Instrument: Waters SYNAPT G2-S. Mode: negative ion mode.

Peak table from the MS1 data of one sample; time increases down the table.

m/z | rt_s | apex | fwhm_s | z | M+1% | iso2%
285.912 | 373 | 1.3e2 | 5 | - | - | -
278.902 | 374 | 3.7e2 | 6 | - | - | -
408.836 | 374 | 2.4e2 | 8 | - | - | -
268.961 | 374 | 2.1e2 | 7 | - | - | -
308.866 | 375 | 5.9e2 | 8 | - | - | -
191.932 | 375 | 5.8e2 | 4 | - | - | -
144.960 | 375 | 5.4e2 | 27 | - | - | -
492.771 | 375 | 2.0e2 | 17 | - | - | -
462.809 | 375 | 1.2e2 | 8 | - | - | -
437.818 | 376 | 5.0e2 | 16 | - | - | -
225.899 | 376 | 3.2e2 | 4 | - | - | -
276.898 | 376 | 3.0e2 | 4 | - | - | -
261.135 | 376 | 2.7e2 | 10 | - | - | -
117.929 | 376 | 1.9e2 | 5 | - | - | -
211.908 | 377 | 3.2e2 | 8 | - | - | -
161.927 | 377 | 2.5e2 | 10 | - | - | -
456.869 | 377 | 2.3e2 | 20 | - | - | -
347.136 | 377 | 2.1e2 | 8 | - | - | -
181.977 | 377 | 1.8e2 | 17 | - | - | -
125.097 | 377 | 1.2e2 | 9 | - | - | -
283.264 | 377 | 1.1e2 | 8 | - | - | -
147.941 | 378 | 3.9e2 | 12 | - | - | -
420.846 | 378 | 3.7e2 | 22 | - | - | -
303.867 | 378 | 3.4e2 | 8 | - | - | -
218.984 | 378 | 3.4e2 | 9 | - | - | -
242.950 | 378 | 2.8e2 | 9 | - | - | -
207.015 | 378 | 2.5e2 | 8 | - | - | -
324.885 | 378 | 1.9e2 | 13 | - | - | -
311.832 | 378 | 1.7e2 | 6 | - | - | -
196.922 | 379 | 3.9e2 | 16 | - | - | -
294.834 | 379 | 2.4e2 | 13 | - | - | -
182.901 | 379 | 2.1e2 | 10 | - | - | -
383.894 | 379 | 1.3e2 | 8 | - | - | -
192.930 | 380 | 3.5e2 | 15 | - | - | -
187.945 | 380 | 3.2e2 | 18 | - | - | -
342.836 | 380 | 3.0e2 | 11 | - | - | -
375.842 | 380 | 2.8e2 | 12 | - | - | -
222.971 | 380 | 2.6e2 | 13 | - | - | -
181.899 | 380 | 2.6e2 | 12 | - | - | -
176.981 | 380 | 2.4e2 | 18 | - | - | -
